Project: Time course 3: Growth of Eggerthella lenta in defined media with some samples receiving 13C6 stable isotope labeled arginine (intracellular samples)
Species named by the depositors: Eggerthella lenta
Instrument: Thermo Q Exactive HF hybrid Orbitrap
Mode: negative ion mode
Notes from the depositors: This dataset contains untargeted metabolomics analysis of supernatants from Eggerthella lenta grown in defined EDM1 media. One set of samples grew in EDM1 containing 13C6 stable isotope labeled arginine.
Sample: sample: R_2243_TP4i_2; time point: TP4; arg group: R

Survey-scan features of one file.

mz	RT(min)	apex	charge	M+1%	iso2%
160.936	8.69	6.0e4	-	-	-
199.851	8.69	2.2e4	-	-	-
144.046	8.69	2.1e4	-	-	-
192.911	8.69	2.1e4	-	-	-
240.871	8.69	1.7e4	-	-	-
116.996	8.69	1.6e4	-	-	-
123.009	8.69	1.5e4	-	-	-
158.046	8.69	1.2e4	-	-	-
135.011	8.69	1.2e4	-	-	-
236.015	8.70	8.3e4	-	-	-
273.071	8.70	4.9e4	-	-	-
115.925	8.70	3.0e4	-	-	-
143.916	8.70	1.8e4	-	-	-
91.008	8.70	1.8e4	-	-	-
246.928	8.70	1.8e4	-	-	-
113.008	8.70	1.5e4	-	-	-
187.988	8.70	1.3e4	-	-	-
183.971	8.71	2.0e5	-	-	-
214.033	8.71	1.8e5	-	-	-
201.981	8.71	1.3e5	-	-	-
266.005	8.71	1.2e5	-	-	-
168.028	8.71	9.2e4	-	-	-
244.023	8.71	5.8e4	-	-	-
390.871	8.71	5.2e4	-	-	-
204.932	8.71	2.7e4	-	-	-
171.911	8.71	2.1e4	-	-	-
267.953	8.71	1.9e4	-	-	-
128.009	8.71	1.5e4	-	-	-
381.947	8.71	1.4e4	-	-	-
223.900	8.71	1.2e4	-	-	-
147.043	8.72	3.1e4	-	-	-
188.946	8.72	2.0e4	-	-	-
159.939	8.72	1.6e4	-	-	-
100.953	8.72	1.6e4	-	-	-
103.040	8.73	1.6e4	-	-	-
148.044	8.75	5.2e4	-	-	-
288.082	8.76	1.8e5	-	-	-
147.030	8.76	3.7e4	-	-	-
238.088	8.76	6.7e4	-	-	-
228.070	8.76	3.4e4	-	-	-
190.888	8.76	2.9e4	-	-	-
87.548	8.76	2.8e4	-	-	-
211.069	8.76	2.5e4	-	-	-
230.024	8.77	1.8e5	-	-	-
87.297	8.77	1.7e5	-	-	-
87.298	8.77	1.3e5	-	-	-
132.923	8.77	1.1e5	-	-	-
220.094	8.77	9.2e4	-	-	-
114.056	8.77	8.2e4	-	-	-
259.105	8.77	3.3e4	-	-	-
130.051	8.78	1.7e5	-	-	-
135.030	8.78	1.6e5	-	-	-
174.738	8.78	1.1e5	-	-	-
173.443	8.78	1.1e5	-	-	-
202.929	8.78	8.5e4	-	-	-
212.063	8.78	6.2e4	-	-	-
131.507	8.78	4.0e4	-	-	-
121.030	8.79	4.2e4	-	-	-
109.029	8.79	3.8e4	-	-	-
578.200	8.80	1.2e5	-	-	-
129.936	8.82	1.5e5	-	-	-
580.201	8.82	5.5e4	-	-	-
387.141	8.82	2.1e4	-	-	-
203.937	8.82	1.8e4	-	-	-
210.065	8.83	1.4e5	-	-	-
174.048	8.83	1.2e5	-	-	-
174.043	8.83	9.4e4	-	-	-
568.244	8.83	7.1e4	1	26	-
91.020	8.83	5.6e4	-	-	-
117.043	8.83	1.7e4	-	-	-
490.113	8.84	2.9e4	-	-	-
171.932	8.84	2.8e4	-	-	-
61.997	8.84	2.0e4	-	-	-
84.009	8.84	1.3e4	-	-	-
231.997	8.85	4.1e4	-	-	-
491.126	8.85	3.5e4	-	-	-
501.081	8.85	2.4e4	-	-	-
147.927	8.85	2.3e4	-	-	-
137.036	8.85	2.0e4	-	-	-
105.989	8.85	1.6e4	-	-	-
258.050	8.85	1.3e4	-	-	-
259.066	8.86	1.4e5	1	10	-
294.048	8.86	1.1e5	-	-	-
449.110	8.86	8.6e4	-	-	-
257.011	8.86	6.0e4	-	-	-
232.047	8.86	4.7e4	-	-	-
469.144	8.86	2.5e4	-	-	-
507.142	8.86	1.4e4	-	-	-
97.931	8.86	1.2e4	-	-	-
439.154	8.87	4.4e4	-	-	-
439.081	8.87	2.9e4	-	-	-
456.144	8.87	1.9e4	-	-	-
175.925	8.87	1.7e4	-	-	-
234.044	8.87	1.6e4	-	-	-
429.125	8.87	1.4e4	-	-	-
314.007	8.88	4.8e4	-	-	-
517.097	8.88	1.8e4	-	-	-
451.110	8.88	1.7e4	-	-	-
135.011	8.88	1.4e4	-	-	-
352.999	8.88	1.4e4	-	-	-
